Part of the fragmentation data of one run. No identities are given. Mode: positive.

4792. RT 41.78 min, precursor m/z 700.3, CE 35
|mz|Relative intensity %|
|:-:|:-:|
|275.1|14|
|303.0|25|
|320.9|45|
|338.9|50|
|355.7|6|
|356.9|61|
|501.1|19|
|502.9|13|
|518.6|100|
|520.7|6|
|525.2|15|
|680.7|6|
|681.1|8|
|681.7|6|
|682.1|8|
|682.4|7|
|682.9|12|
|683.2|16|

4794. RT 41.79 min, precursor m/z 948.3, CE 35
|mz|Relative intensity %|
|:-:|:-:|
|322.0|100|
|323.0|8|
|383.0|9|
|417.1|22|
|512.1|10|
|529.9|8|
|530.1|10|
|531.1|7|
|818.8|24|
|819.6|7|
|819.9|7|
|829.6|6|
|829.9|8|
|859.0|6|
|899.2|6|
|929.2|7|
|929.8|8|
|930.1|7|

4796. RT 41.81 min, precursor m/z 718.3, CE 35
|mz|Relative intensity %|
|:-:|:-:|
|209.0|44|
|222.9|6|
|263.0|11|
|312.0|8|
|329.9|13|
|357.0|9|
|385.1|7|
|387.0|100|
|387.8|8|
|388.1|13|
|417.0|29|
|551.2|7|
|566.8|7|
|579.1|25|
|596.2|7|
|596.6|7|
|698.9|9|
|701.1|9|

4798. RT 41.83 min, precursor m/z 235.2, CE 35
|mz|Relative intensity %|
|:-:|:-:|
|85.9|100|
|87.0|6|

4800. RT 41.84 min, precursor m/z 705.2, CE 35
|mz|Relative intensity %|
|:-:|:-:|
|349.1|19|
|379.1|9|
|479.2|8|
|481.1|4|
|523.1|3|
|541.1|100|
|542.1|24|
|543.2|4|
|643.2|15|
|644.1|6|
|644.4|5|
|645.1|6|
|659.1|3|
|685.0|5|
|685.3|3|
|687.1|5|

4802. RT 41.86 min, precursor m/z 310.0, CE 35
|mz|Relative intensity %|
|:-:|:-:|
|176.9|13|
|201.9|16|
|202.8|6|
|203.9|22|
|208.0|5|
|209.0|14|
|211.0|5|
|239.9|5|
|243.9|35|
|245.0|19|
|246.0|75|
|246.9|18|
|266.9|9|
|267.9|62|
|279.0|7|
|280.9|15|
|281.9|100|
|282.9|13|

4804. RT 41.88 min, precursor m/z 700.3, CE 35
|mz|Relative intensity %|
|:-:|:-:|
|275.0|16|
|303.0|23|
|321.0|53|
|338.8|54|
|355.9|9|
|356.8|70|
|501.1|22|
|502.9|15|
|503.2|11|
|507.2|12|
|518.4|100|
|518.8|99|
|524.9|24|
|525.2|28|
|681.1|12|
|682.3|10|
|682.7|18|
|683.1|23|

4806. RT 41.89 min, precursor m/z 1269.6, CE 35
|mz|Relative intensity %|
|:-:|:-:|
|425.2|27|
|437.3|72|
|454.7|40|
|455.1|98|
|472.8|36|
|473.1|37|
|619.0|32|
|630.8|37|
|637.0|52|
|652.7|31|
|652.9|40|
|799.0|96|
|990.9|100|
|991.3|33|
|1122.7|32|
|1123.1|65|
|1136.8|73|
|1137.1|48|

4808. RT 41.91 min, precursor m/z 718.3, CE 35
|mz|Relative intensity %|
|:-:|:-:|
|209.0|60|
|223.0|5|
|263.0|10|
|330.0|11|
|357.0|6|
|385.0|5|
|387.0|100|
|388.0|12|
|416.9|27|
|417.9|6|
|550.9|5|
|566.7|5|
|579.0|22|
|580.0|6|
|674.9|6|
|699.2|5|
|700.2|7|
|701.1|12|

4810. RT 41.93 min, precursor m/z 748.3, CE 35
|mz|Relative intensity %|
|:-:|:-:|
|262.9|6|
|330.0|10|
|384.9|5|
|385.2|5|
|417.0|100|
|418.1|11|
|581.0|5|
|582.9|8|
|583.9|5|
|585.1|16|
|586.0|7|
|596.9|5|
|609.1|13|
|614.8|7|
|626.5|5|
|729.0|5|
|730.0|4|
|731.1|10|

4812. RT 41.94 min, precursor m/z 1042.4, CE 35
|mz|Relative intensity %|
|:-:|:-:|
|502.1|77|
|502.3|63|
|664.9|80|
|676.8|55|
|760.9|54|
|796.9|100|
|809.6|55|
|827.1|77|
|880.0|46|
|982.1|60|
|988.8|62|
|989.2|61|
|997.5|55|
|1006.5|56|
|1006.7|51|
|1022.9|51|
|1024.2|50|
|1025.1|87|

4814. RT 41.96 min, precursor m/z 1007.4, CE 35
|mz|Relative intensity %|
|:-:|:-:|
|557.3|34|
|811.2|52|
|826.9|40|
|827.2|34|
|829.4|50|
|844.8|41|
|859.1|100|
|859.3|82|
|860.1|63|
|961.4|52|
|963.3|74|
|970.9|36|
|971.7|39|
|986.2|40|
|987.3|34|
|988.9|53|
|989.4|45|
|990.1|42|

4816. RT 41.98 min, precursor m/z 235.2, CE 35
|mz|Relative intensity %|
|:-:|:-:|
|85.9|100|
|87.0|5|

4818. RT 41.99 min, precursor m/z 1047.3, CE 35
|mz|Relative intensity %|
|:-:|:-:|
|493.2|6|
|526.9|4|
|527.2|6|
|671.3|4|
|689.1|100|
|690.0|37|
|690.3|27|
|691.2|7|
|810.3|5|
|813.1|5|
|851.3|5|
|1017.2|20|
|1018.0|7|
|1018.2|6|
|1018.4|9|
|1029.3|19|
|1030.2|10|
|1031.3|5|

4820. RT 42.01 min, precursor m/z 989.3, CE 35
|mz|Relative intensity %|
|:-:|:-:|
|323.0|21|
|339.0|61|
|357.1|34|
|489.0|24|
|609.1|20|
|665.0|21|
|676.9|33|
|677.0|31|
|694.9|21|
|761.2|28|
|779.1|23|
|797.0|20|
|809.0|33|
|809.2|36|
|945.2|100|
|946.2|33|
|971.1|56|
|971.8|22|

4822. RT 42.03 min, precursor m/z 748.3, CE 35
|mz|Relative intensity %|
|:-:|:-:|
|312.0|6|
|329.8|9|
|330.0|10|
|384.9|4|
|417.1|100|
|417.9|6|
|418.1|6|
|418.4|4|
|581.0|7|
|596.6|5|
|597.0|6|
|608.7|6|
|609.1|15|
|626.1|4|
|626.4|5|
|626.6|5|
|717.0|4|
|731.1|5|

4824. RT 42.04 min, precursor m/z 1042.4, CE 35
|mz|Relative intensity %|
|:-:|:-:|
|323.2|28|
|484.9|40|
|489.0|38|
|519.0|30|
|664.5|65|
|664.8|69|
|793.0|30|
|797.0|34|
|809.0|28|
|988.6|37|
|988.9|44|
|997.1|56|
|999.0|32|
|999.2|40|
|1006.6|28|
|1023.0|40|
|1023.4|39|
|1026.4|100|

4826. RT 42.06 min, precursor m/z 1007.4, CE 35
|mz|Relative intensity %|
|:-:|:-:|
|557.1|74|
|613.0|100|
|613.2|100|
|810.3|73|
|827.1|70|
|845.0|98|
|859.0|75|
|859.2|61|
|921.4|69|
|961.1|71|
|963.1|78|
|963.3|72|
|970.8|71|
|975.0|69|
|988.0|85|
|988.2|83|
|989.2|69|
|990.1|65|

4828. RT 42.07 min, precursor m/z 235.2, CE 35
|mz|Relative intensity %|
|:-:|:-:|
|86.0|100|
|86.9|5|

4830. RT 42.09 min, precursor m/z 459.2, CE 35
|mz|Relative intensity %|
|:-:|:-:|
|135.0|7|
|175.1|14|
|193.1|12|
|211.0|100|
|397.0|6|
|414.9|5|
|423.0|22|
|440.8|8|
|441.1|7|

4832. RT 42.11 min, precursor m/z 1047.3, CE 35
|mz|Relative intensity %|
|:-:|:-:|
|493.2|3|
|527.1|6|
|543.1|9|
|671.1|5|
|689.1|100|
|690.1|34|
|691.1|8|
|813.1|3|
|813.4|3|
|819.2|3|
|850.2|4|
|851.3|5|
|852.0|3|
|1017.1|19|
|1018.2|9|
|1029.2|22|
|1030.2|9|
|1031.2|3|

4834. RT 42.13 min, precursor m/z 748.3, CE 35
|mz|Relative intensity %|
|:-:|:-:|
|263.1|8|
|311.9|9|
|329.9|11|
|385.0|7|
|417.1|100|
|418.0|12|
|418.2|8|
|573.1|9|
|581.0|7|
|584.9|7|
|596.9|7|
|608.9|14|
|609.2|8|
|609.4|8|
|717.2|6|
|729.0|11|
|730.0|9|
|731.0|8|

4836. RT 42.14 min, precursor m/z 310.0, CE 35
|mz|Relative intensity %|
|:-:|:-:|
|176.9|13|
|201.9|11|
|204.0|20|
|207.9|5|
|208.1|5|
|209.0|8|
|210.0|8|
|243.9|31|
|245.0|23|
|245.9|60|
|246.9|11|
|266.7|5|
|267.8|55|
|268.9|7|
|279.1|8|
|281.0|14|
|281.9|100|
|282.9|10|

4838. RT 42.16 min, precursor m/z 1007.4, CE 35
|mz|Relative intensity %|
|:-:|:-:|
|681.0|48|
|810.4|62|
|814.7|45|
|816.8|42|
|842.9|72|
|843.1|100|
|844.7|50|
|845.3|49|
|912.5|52|
|919.6|41|
|961.0|42|
|962.1|46|
|970.7|41|
|973.1|39|
|987.1|46|
|988.1|45|
|989.2|71|
|990.1|65|

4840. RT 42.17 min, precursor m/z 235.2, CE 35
|mz|Relative intensity %|
|:-:|:-:|
|86.0|100|
|87.0|5|

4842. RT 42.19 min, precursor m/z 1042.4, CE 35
|mz|Relative intensity %|
|:-:|:-:|
|484.9|52|
|486.3|44|
|655.3|52|
|664.9|48|
|676.9|54|
|808.3|44|
|809.0|57|
|880.0|44|
|912.5|63|
|989.0|49|
|992.3|46|
|997.1|71|
|997.4|59|
|1022.9|56|
|1023.2|100|
|1024.0|84|
|1024.3|76|
|1024.8|46|

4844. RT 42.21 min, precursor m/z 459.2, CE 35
|mz|Relative intensity %|
|:-:|:-:|
|155.0|3|
|174.9|4|
|175.1|5|
|177.1|3|
|193.0|20|
|211.0|100|
|212.0|8|
|231.0|4|
|319.0|4|
|423.0|9|

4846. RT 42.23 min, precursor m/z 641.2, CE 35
|mz|Relative intensity %|
|:-:|:-:|
|297.0|8|
|303.0|100|
|327.0|30|
|345.0|16|
|369.0|13|
|393.1|6|
|411.0|7|
|428.9|36|
|447.0|34|
|448.0|5|
|464.7|12|
|465.0|14|
|485.0|7|
|502.9|6|
|520.9|26|
|587.0|6|
|605.0|5|
|622.9|9|

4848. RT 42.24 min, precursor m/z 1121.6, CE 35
|mz|Relative intensity %|
|:-:|:-:|
|439.2|4|
|457.2|3|
|615.1|5|
|863.4|4|
|975.0|8|
|994.5|8|
|1037.5|5|
|1065.5|100|
|1105.6|27|

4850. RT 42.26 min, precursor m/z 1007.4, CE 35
|mz|Relative intensity %|
|:-:|:-:|
|766.3|37|
|815.0|90|
|827.1|47|
|828.6|46|
|830.9|51|
|845.0|60|
|845.3|41|
|888.9|45|
|961.0|36|
|963.1|47|
|968.4|44|
|969.2|38|
|970.8|36|
|971.3|51|
|988.0|100|
|989.1|71|
|989.3|79|
|990.0|51|

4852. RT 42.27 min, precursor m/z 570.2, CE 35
|mz|Relative intensity %|
|:-:|:-:|
|230.9|40|
|248.2|7|
|248.8|34|
|249.9|6|
|260.9|8|
|273.0|6|
|302.8|13|
|370.8|7|
|388.9|48|
|389.9|6|
|390.1|6|
|406.8|91|
|407.8|12|
|424.7|100|
|425.7|13|
|460.0|7|
|541.2|11|
|541.9|8|

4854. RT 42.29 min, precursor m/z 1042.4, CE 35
|mz|Relative intensity %|
|:-:|:-:|
|629.2|54|
|777.3|59|
|836.0|57|
|849.1|61|
|879.2|91|
|880.1|84|
|887.9|55|
|909.0|61|
|915.3|51|
|938.1|72|
|958.9|69|
|997.2|100|
|998.1|95|
|999.4|51|
|1006.3|83|
|1022.5|64|
|1023.1|69|
|1024.4|51|

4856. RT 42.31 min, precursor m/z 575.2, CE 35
|mz|Relative intensity %|
|:-:|:-:|
|287.0|5|
|355.1|51|
|356.1|11|
|399.1|73|
|400.1|17|
|531.1|100|
|532.1|20|

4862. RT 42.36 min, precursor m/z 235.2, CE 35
|mz|Relative intensity %|
|:-:|:-:|
|86.0|100|
|86.9|7|

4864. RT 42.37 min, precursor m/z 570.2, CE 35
|mz|Relative intensity %|
|:-:|:-:|
|212.8|7|
|230.9|46|
|231.9|8|
|248.8|49|
|260.9|8|
|266.9|5|
|273.0|5|
|302.8|18|
|320.8|7|
|370.8|6|
|388.8|55|
|389.8|9|
|406.7|92|
|407.8|13|
|424.6|100|
|425.7|17|
|459.9|13|
|541.8|11|

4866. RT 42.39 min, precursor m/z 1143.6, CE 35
|mz|Relative intensity %|
|:-:|:-:|
|444.9|5|
|445.2|7|
|489.0|6|
|504.9|5|
|507.1|19|
|590.6|5|
|591.0|15|
|659.3|100|
|660.3|42|
|661.2|7|
|661.5|5|
|835.2|6|
|835.4|9|
|997.2|15|
|997.5|17|
|998.3|6|
|998.5|7|
|1083.5|5|

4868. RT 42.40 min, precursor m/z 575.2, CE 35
|mz|Relative intensity %|
|:-:|:-:|
|287.0|6|
|355.1|59|
|356.1|10|
|399.1|83|
|400.1|18|
|402.9|4|
|531.1|100|
|532.1|30|

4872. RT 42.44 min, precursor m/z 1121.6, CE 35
|mz|Relative intensity %|
|:-:|:-:|
|439.2|5|
|457.2|10|
|615.2|12|
|794.9|4|
|975.0|13|
|994.6|8|
|1037.4|4|
|1037.7|5|
|1065.6|100|
|1095.5|4|
|1105.6|30|

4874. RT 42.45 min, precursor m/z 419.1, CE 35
|mz|Relative intensity %|
|:-:|:-:|
|287.0|100|
|288.0|5|

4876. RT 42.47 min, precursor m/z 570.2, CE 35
|mz|Relative intensity %|
|:-:|:-:|
|230.9|38|
|231.9|7|
|248.8|38|
|260.8|8|
|302.8|11|
|320.9|5|
|370.6|6|
|370.9|7|
|388.9|55|
|389.9|13|
|405.8|7|
|406.7|92|
|407.8|8|
|424.6|95|
|424.8|100|
|425.6|12|
|541.2|20|
|541.8|6|

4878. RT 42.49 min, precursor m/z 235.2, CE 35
|mz|Relative intensity %|
|:-:|:-:|
|86.0|100|
|87.0|4|

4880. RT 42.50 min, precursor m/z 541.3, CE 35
|mz|Relative intensity %|
|:-:|:-:|
|225.0|42|
|225.9|7|
|339.1|5|
|361.2|12|
|363.1|100|
|364.2|16|
|387.1|38|
|388.1|9|
|491.1|7|
|491.4|5|
|497.5|5|
|509.2|5|
|509.9|9|
|522.9|5|
|525.2|4|
|525.4|5|
|525.6|4|
|525.9|5|

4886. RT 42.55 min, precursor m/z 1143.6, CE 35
|mz|Relative intensity %|
|:-:|:-:|
|331.1|3|
|415.1|4|
|445.2|4|
|507.0|14|
|508.1|4|
|659.3|100|
|660.3|36|
|661.3|5|
|661.4|5|
|835.3|3|
|997.4|12|
|998.4|7|
|1083.6|4|

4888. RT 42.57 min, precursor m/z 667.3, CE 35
|mz|Relative intensity %|
|:-:|:-:|
|452.1|16|
|453.0|4|
|453.2|4|
|478.2|3|
|495.9|7|
|510.2|11|
|511.1|4|
|591.2|3|
|617.1|9|
|618.1|4|
|635.1|100|
|636.1|37|

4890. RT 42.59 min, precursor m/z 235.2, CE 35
|mz|Relative intensity %|
|:-:|:-:|
|85.9|100|
|86.9|6|

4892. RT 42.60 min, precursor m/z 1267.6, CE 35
|mz|Relative intensity %|
|:-:|:-:|
|453.1|75|
|471.1|100|
|488.7|28|
|629.1|61|
|635.0|49|
|646.8|87|
|664.6|37|
|664.9|39|
|796.8|25|
|797.1|25|
|810.9|34|
|827.0|89|
|972.7|39|
|972.9|33|
|988.9|78|
|1120.9|55|
|1121.2|47|
|1134.9|81|

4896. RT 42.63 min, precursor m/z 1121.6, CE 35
|mz|Relative intensity %|
|:-:|:-:|
|994.5|8|
|1037.4|4|
|1037.7|4|
|1065.6|100|
|1095.6|4|
|1105.6|27|

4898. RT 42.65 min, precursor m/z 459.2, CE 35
|mz|Relative intensity %|
|:-:|:-:|
|133.0|4|
|135.0|11|
|175.0|17|
|193.0|27|
|211.0|100|
|212.1|5|
|414.1|5|
|422.9|12|
|440.9|10|
|441.2|7|

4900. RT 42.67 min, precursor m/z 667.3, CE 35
|mz|Relative intensity %|
|:-:|:-:|
|452.1|15|
|453.1|3|
|478.1|3|
|495.9|5|
|510.1|12|
|511.1|3|
|591.1|4|
|617.1|9|
|618.1|4|
|635.1|100|
|636.1|32|

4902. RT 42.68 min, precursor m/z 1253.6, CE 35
|mz|Relative intensity %|
|:-:|:-:|
|421.1|28|
|439.1|74|
|457.1|57|
|597.1|22|
|603.1|20|
|614.9|23|
|615.2|37|
|618.7|25|
|619.0|41|
|632.8|19|
|764.9|44|
|782.5|28|
|782.9|55|
|813.0|20|
|974.9|80|
|1107.0|73|
|1121.0|100|
|1121.3|58|

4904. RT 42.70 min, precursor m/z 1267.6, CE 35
|mz|Relative intensity %|
|:-:|:-:|
|453.2|81|
|471.1|100|
|488.8|22|
|611.1|21|
|628.6|21|
|629.1|47|
|634.9|46|
|646.8|65|
|665.0|20|
|796.8|31|
|797.1|32|
|810.9|28|
|827.0|89|
|972.8|49|
|989.0|72|
|1121.0|60|
|1134.7|66|
|1135.0|70|

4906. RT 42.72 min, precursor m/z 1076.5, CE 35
|mz|Relative intensity %|
|:-:|:-:|
|388.8|9|
|389.1|8|
|406.9|26|
|407.1|13|
|424.7|51|
|437.2|10|
|455.2|100|
|473.0|9|
|586.6|12|
|617.1|45|
|689.1|17|
|703.1|8|
|865.0|9|
|878.7|12|
|878.9|11|
|879.1|10|
|879.3|10|
|1041.0|13|

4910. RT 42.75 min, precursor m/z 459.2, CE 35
|mz|Relative intensity %|
|:-:|:-:|
|134.9|5|
|155.0|5|
|175.1|8|
|193.0|21|
|211.0|100|
|212.0|5|
|423.1|9|
|440.9|5|
|441.1|4|

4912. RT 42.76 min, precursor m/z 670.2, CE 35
|mz|Relative intensity %|
|:-:|:-:|
|297.0|15|
|339.0|22|
|369.0|17|
|381.1|22|
|411.0|18|
|484.8|14|
|508.7|13|
|509.0|13|
|520.8|20|
|526.8|19|
|562.8|14|
|581.0|20|
|586.8|30|
|599.0|100|
|600.0|30|
|616.9|57|
|636.1|16|
|652.8|13|

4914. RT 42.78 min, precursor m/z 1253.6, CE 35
|mz|Relative intensity %|
|:-:|:-:|
|421.2|52|
|439.2|100|
|457.1|49|
|602.9|25|
|603.1|24|
|615.2|23|
|618.8|36|
|619.2|36|
|621.0|22|
|632.9|25|
|650.9|22|
|764.6|48|
|765.0|47|
|782.9|67|
|974.8|63|
|975.1|78|
|1107.0|78|
|1120.9|100|

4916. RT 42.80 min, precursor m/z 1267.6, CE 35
|mz|Relative intensity %|
|:-:|:-:|
|453.2|44|
|471.2|66|
|489.1|100|
|629.1|18|
|635.0|38|
|646.6|22|
|647.0|27|
|650.8|19|
|664.9|19|
|665.2|19|
|796.8|32|
|827.0|26|
|989.0|43|
|1120.5|22|
|1120.9|57|
|1121.2|24|
|1134.8|34|
|1135.2|34|

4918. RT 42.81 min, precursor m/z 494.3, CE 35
|mz|Relative intensity %|
|:-:|:-:|
|459.0|100|

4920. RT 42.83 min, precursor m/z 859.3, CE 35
|mz|Relative intensity %|
|:-:|:-:|
|303.0|58|
|311.1|91|
|321.0|66|
|322.8|75|
|323.1|100|
|325.0|78|
|340.9|61|
|666.7|61|
|667.0|99|
|696.9|83|
|772.0|61|
|772.7|67|
|772.9|99|
|813.1|58|
|839.2|73|
|839.9|74|
|840.4|61|
|841.2|92|

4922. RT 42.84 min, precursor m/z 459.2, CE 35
|mz|Relative intensity %|
|:-:|:-:|
|155.0|6|
|175.1|6|
|193.0|20|
|211.0|100|
|212.1|8|
|405.0|5|
|423.0|8|

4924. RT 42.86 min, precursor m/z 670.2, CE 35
|mz|Relative intensity %|
|:-:|:-:|
|339.0|30|
|369.1|21|
|381.1|22|
|411.0|15|
|484.9|14|
|508.7|13|
|520.8|15|
|526.9|16|
|544.8|14|
|562.9|13|
|580.9|18|
|586.9|28|
|599.1|100|
|600.0|33|
|616.9|56|
|617.9|14|
|652.7|15|
|653.0|13|

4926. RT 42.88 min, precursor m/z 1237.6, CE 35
|mz|Relative intensity %|
|:-:|:-:|
|405.3|13|
|423.3|40|
|440.6|5|
|441.2|30|
|581.1|36|
|599.2|55|
|616.7|26|
|617.1|34|
|634.9|6|
|635.1|8|
|748.6|7|
|767.0|7|
|767.2|7|
|797.2|5|
|911.0|7|
|998.3|6|
|1091.0|100|
|1092.0|8|

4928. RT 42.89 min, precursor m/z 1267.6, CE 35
|mz|Relative intensity %|
|:-:|:-:|
|435.1|12|
|441.1|14|
|453.2|20|
|471.2|38|
|489.1|100|
|629.0|14|
|634.9|19|
|646.9|21|
|650.7|19|
|665.0|18|
|796.8|19|
|988.9|40|
|1118.8|11|
|1119.1|10|
|1120.1|11|
|1120.8|33|
|1121.1|35|
|1135.0|44|

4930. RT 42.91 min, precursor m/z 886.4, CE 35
|mz|Relative intensity %|
|:-:|:-:|
|261.0|30|
|312.1|13|
|330.1|100|
|331.1|20|
|376.1|18|
|465.2|18|
|493.0|17|
|580.0|14|
|589.9|13|
|606.1|18|
|702.0|37|
|703.0|19|
|744.1|17|
|770.9|17|
|771.1|30|
|772.3|15|
|799.1|21|
|868.1|13|

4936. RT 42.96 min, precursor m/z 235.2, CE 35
|mz|Relative intensity %|
|:-:|:-:|
|85.9|100|
|86.9|8|

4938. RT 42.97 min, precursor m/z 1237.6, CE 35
|mz|Relative intensity %|
|:-:|:-:|
|405.3|7|
|423.2|31|
|441.2|21|
|581.2|38|
|581.4|19|
|599.1|57|
|605.2|7|
|617.0|32|
|634.8|10|
|748.6|9|
|749.0|4|
|752.7|6|
|753.0|4|
|766.9|7|
|797.2|7|
|910.6|6|
|1074.7|5|
|1091.0|100|

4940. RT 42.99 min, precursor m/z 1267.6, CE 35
|mz|Relative intensity %|
|:-:|:-:|
|453.3|21|
|470.9|39|
|471.2|22|
|489.1|100|
|615.1|26|
|646.9|39|
|647.1|38|
|664.9|21|
|665.1|19|
|797.1|23|
|988.9|20|
|989.2|33|
|1025.8|23|
|1103.4|31|
|1108.9|23|
|1121.0|30|
|1121.3|27|
|1134.9|41|

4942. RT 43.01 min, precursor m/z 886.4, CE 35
|mz|Relative intensity %|
|:-:|:-:|
|260.9|17|
|261.1|21|
|330.1|100|
|331.1|17|
|376.1|25|
|465.2|13|
|580.1|20|
|701.7|19|
|702.1|50|
|702.3|43|
|703.1|18|
|744.1|10|
|744.3|11|
|771.2|32|
|798.8|11|
|799.1|14|
|868.2|14|
|869.1|19|

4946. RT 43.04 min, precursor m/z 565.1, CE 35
|mz|Relative intensity %|
|:-:|:-:|
|317.0|100|
|318.0|16|

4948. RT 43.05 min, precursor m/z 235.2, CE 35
|mz|Relative intensity %|
|:-:|:-:|
|85.9|100|
|86.9|6|

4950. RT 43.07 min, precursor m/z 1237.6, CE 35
|mz|Relative intensity %|
|:-:|:-:|
|405.2|11|
|422.8|8|
|423.3|49|
|440.6|8|
|441.1|32|
|458.9|10|
|581.2|56|
|598.8|38|
|599.1|73|
|605.1|14|
|605.3|11|
|616.9|37|
|634.9|9|
|748.6|9|
|766.7|10|
|780.8|10|
|1091.0|100|
|1218.9|12|

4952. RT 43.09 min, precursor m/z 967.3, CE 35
|mz|Relative intensity %|
|:-:|:-:|
|287.0|77|
|337.0|4|
|337.2|5|
|354.9|3|
|372.9|4|
|432.9|100|
|594.9|6|
|927.6|3|
|948.2|3|

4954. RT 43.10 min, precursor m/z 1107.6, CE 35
|mz|Relative intensity %|
|:-:|:-:|
|421.3|23|
|439.0|27|
|439.3|46|
|456.9|24|
|457.2|36|
|583.1|21|
|601.0|22|
|619.1|27|
|958.6|21|
|959.0|38|
|959.9|32|
|960.2|34|
|961.0|19|
|975.0|38|
|1051.5|100|
|1063.3|31|
|1078.5|24|
|1091.6|42|

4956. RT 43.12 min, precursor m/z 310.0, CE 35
|mz|Relative intensity %|
|:-:|:-:|
|176.9|13|
|179.9|6|
|201.9|17|
|203.8|25|
|208.0|11|
|209.0|10|
|211.0|6|
|243.9|39|
|245.0|21|
|245.9|73|
|246.9|23|
|266.9|9|
|267.8|81|
|268.8|6|
|279.0|6|
|281.0|13|
|281.9|100|
|282.9|13|

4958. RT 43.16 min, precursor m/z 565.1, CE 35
|mz|Relative intensity %|
|:-:|:-:|
|317.0|100|
|318.0|15|

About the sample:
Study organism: Lotus japonicus
Mass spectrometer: LTQ-FT (Thermo Fisher Scientific)
This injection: tissue: stem; ecotype: B-129; organism: Lotus japonicus
Dataset: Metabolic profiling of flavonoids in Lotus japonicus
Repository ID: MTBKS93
